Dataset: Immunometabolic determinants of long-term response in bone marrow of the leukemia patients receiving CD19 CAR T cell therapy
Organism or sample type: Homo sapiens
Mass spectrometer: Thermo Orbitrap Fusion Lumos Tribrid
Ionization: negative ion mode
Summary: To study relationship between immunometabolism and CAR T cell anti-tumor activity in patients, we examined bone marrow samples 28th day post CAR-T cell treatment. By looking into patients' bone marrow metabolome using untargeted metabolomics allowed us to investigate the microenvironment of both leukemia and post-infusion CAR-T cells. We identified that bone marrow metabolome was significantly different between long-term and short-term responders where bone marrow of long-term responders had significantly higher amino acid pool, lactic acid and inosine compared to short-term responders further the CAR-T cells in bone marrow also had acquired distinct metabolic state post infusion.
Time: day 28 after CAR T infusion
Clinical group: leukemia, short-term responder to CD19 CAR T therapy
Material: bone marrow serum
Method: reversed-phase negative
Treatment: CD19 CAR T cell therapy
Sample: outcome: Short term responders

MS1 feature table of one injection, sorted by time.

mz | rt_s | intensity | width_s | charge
363.0067 | 715 | 1.1e6 | 133 | -
336.9920 | 715 | 1.0e6 | 137 | -
310.9945 | 715 | 6.1e5 | 113 | -
579.0089 | 715 | 5.2e5 | 32 | -
639.0291 | 715 | 4.7e5 | 16 | -
205.0092 | 715 | 4.1e5 | 66 | -
553.0317 | 715 | 3.9e5 | 7 | -
603.0095 | 715 | 3.9e5 | 11 | -
637.0337 | 715 | 3.7e5 | 3 | -
525.0375 | 715 | 3.7e5 | 13 | -
623.0168 | 715 | 3.7e5 | 4 | -
687.0310 | 715 | 3.7e5 | 5 | -
572.9991 | 715 | 3.5e5 | 26 | -
591.0485 | 715 | 3.4e5 | 9 | -
531.0468 | 715 | 3.4e5 | 8 | -
423.0270 | 715 | 3.3e5 | 21 | -
216.9894 | 715 | 3.3e5 | 7 | -
375.0261 | 715 | 2.8e5 | 15 | -
202.9936 | 716 | 6.1e5 | 79 | -
142.9290 | 716 | 4.6e5 | 46 | -
599.0153 | 716 | 3.8e5 | 11 | -
651.0274 | 716 | 3.7e5 | 20 | -
693.0369 | 716 | 3.7e5 | 9 | -
522.4246 | 716 | 3.5e5 | 17 | -
504.9931 | 716 | 3.3e5 | 4 | -
465.0548 | 716 | 3.1e5 | 9 | -
427.0400 | 716 | 2.7e5 | 7 | -
130.9290 | 716 | 2.6e5 | 11 | -
117.9191 | 716 | 2.5e5 | 6 | -
569.0051 | 717 | 3.1e5 | 6 | -
625.0126 | 717 | 3.4e5 | 6 | -
557.4574 | 717 | 3.3e5 | 3 | -
679.0210 | 717 | 2.9e5 | 6 | -
575.0537 | 718 | 3.5e5 | 17 | -
424.0114 | 719 | 2.4e5 | 5 | -
530.9900 | 719 | 2.3e5 | 5 | -
397.3688 | 720 | 1.2e6 | 3 | -
477.3951 | 720 | 3.6e5 | 3 | -
215.0924 | 720 | 2.6e5 | 5 | -
553.0318 | 720 | 2.3e5 | 4 | -
675.0463 | 721 | 2.8e5 | 15 | -
185.0030 | 721 | 2.7e5 | 7 | -
503.4106 | 721 | 4.3e5 | 15 | -
131.0350 | 721 | 2.6e5 | 10 | -
486.9834 | 721 | 2.5e5 | 4 | -
472.9869 | 721 | 2.3e5 | 4 | -
573.0377 | 722 | 2.9e5 | 5 | -
504.9933 | 722 | 2.5e5 | 4 | -
537.0382 | 724 | 2.9e5 | 9 | -
540.9931 | 724 | 2.6e5 | 7 | -
277.0099 | 724 | 2.5e5 | 8 | -
158.9875 | 724 | 2.4e5 | 7 | -
529.4264 | 724 | 4.7e5 | 3 | -
831.5952 | 724 | 3.1e5 | 9 | -
433.0483 | 725 | 2.5e5 | 7 | -
589.0128 | 726 | 3.3e5 | 8 | -
493.3900 | 727 | 5.8e5 | 3 | -
435.9580 | 727 | 3.3e5 | 5 | -
200.8589 | 727 | 3.0e5 | 13 | -
609.0180 | 727 | 2.9e5 | 5 | -
130.9290 | 727 | 2.7e5 | 5 | -
555.4418 | 729 | 5.9e5 | 8 | -
831.5953 | 729 | 2.4e5 | 6 | -
530.9899 | 729 | 2.2e5 | 5 | -
307.0190 | 729 | 2.7e5 | 18 | -
531.0468 | 729 | 2.6e5 | 8 | -
591.4633 | 730 | 2.9e5 | 2 | -
253.0103 | 730 | 2.8e5 | 14 | -
691.0421 | 731 | 3.4e5 | 16 | -
158.9875 | 731 | 3.0e5 | 8 | -
174.9988 | 731 | 2.8e5 | 5 | -
196.9844 | 731 | 2.7e5 | 9 | -
132.8678 | 731 | 2.7e5 | 3 | -
258.9814 | 732 | 4.2e5 | 63 | -
441.0361 | 732 | 2.9e5 | 5 | -
474.9839 | 732 | 2.7e5 | 15 | -
637.0118 | 732 | 3.6e5 | 9 | -
453.0363 | 732 | 2.6e5 | 3 | -
286.9761 | 733 | 3.3e5 | 17 | -
322.9772 | 733 | 3.0e5 | 17 | -
687.0312 | 733 | 2.9e5 | 3 | -
308.9789 | 733 | 2.5e5 | 6 | -
547.0587 | 734 | 3.8e5 | 21 | -
523.4366 | 734 | 3.6e5 | 5 | -
591.0485 | 734 | 3.0e5 | 6 | -
157.0506 | 734 | 2.5e5 | 16 | -
464.9806 | 734 | 2.5e5 | 5 | -
298.9942 | 735 | 7.9e5 | 79 | -
529.4263 | 735 | 4.8e5 | 5 | -
679.0214 | 735 | 3.3e5 | 8 | -
595.0022 | 735 | 3.1e5 | 8 | -
525.0373 | 735 | 2.5e5 | 12 | -
495.4056 | 736 | 4.7e5 | 3 | -
677.0263 | 736 | 3.4e5 | 5 | -
342.9827 | 737 | 8.7e5 | 29 | -
549.4527 | 737 | 5.9e5 | 41 | -
503.4108 | 737 | 4.5e5 | 11 | -
651.0274 | 737 | 3.7e5 | 23 | -
359.2076 | 737 | 3.4e5 | 8 | -
312.8363 | 737 | 3.1e5 | 12 | -
